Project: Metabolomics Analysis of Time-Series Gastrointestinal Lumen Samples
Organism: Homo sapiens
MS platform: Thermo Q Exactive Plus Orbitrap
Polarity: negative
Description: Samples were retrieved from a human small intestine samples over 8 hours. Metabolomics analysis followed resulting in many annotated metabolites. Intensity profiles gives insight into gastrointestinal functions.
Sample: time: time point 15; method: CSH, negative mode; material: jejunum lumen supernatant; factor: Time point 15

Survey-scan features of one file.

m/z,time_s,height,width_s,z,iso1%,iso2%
298.129,363,2.5e5,7,-,-,-
464.329,363,4.9e5,6,-,-,-
465.466,363,3.6e5,6,1,45,-
419.319,363,3.5e5,5,1,15,-
926.522,363,2.6e5,4,-,-,-
483.326,363,1.9e5,3,-,-,-
908.648,363,1.5e5,3,-,-,-
287.994,363,1.5e5,3,-,-,-
439.282,364,1.8e5,7,-,-,-
508.348,364,1.6e5,3,-,-,-
199.169,365,1.7e5,4,-,-,-
926.022,365,3.6e5,3,1,42,-
137.026,366,1.7e5,4,-,-,-
932.021,366,1.3e5,4,-,-,-
127.000,366,9.1e5,2,-,-,-
806.590,366,3.5e5,4,1,41,32
501.430,366,2.9e5,4,1,34,-
838.479,366,2.8e5,4,2,88,-
387.025,366,1.4e5,5,-,-,-
932.523,367,1.4e5,4,-,-,-
300.911,368,1.1e5,4,-,-,-
212.021,368,7.3e5,4,-,-,-
920.649,368,3.2e5,4,-,-,-
212.048,368,1.9e5,4,-,-,-
264.016,368,1.0e5,4,-,-,-
116.971,368,1.7e5,11,-,-,-
212.045,368,1.3e5,3,-,-,-
288.908,369,2.1e5,7,-,-,-
370.867,370,9.3e4,12,-,-,-
292.890,370,2.2e5,25,-,-,-
921.652,370,1.5e5,4,-,-,-
374.893,370,1.2e5,10,-,-,-
486.898,370,1.1e5,5,-,-,-
854.492,370,1.5e5,4,2,111,-
902.011,371,1.8e5,6,2,126,-
233.923,371,1.6e5,6,-,-,-
137.026,371,1.2e5,2,-,-,-
215.081,372,1.0e5,6,-,-,-
218.962,372,9.2e4,10,-,-,-
116.024,373,1.1e5,4,-,-,-
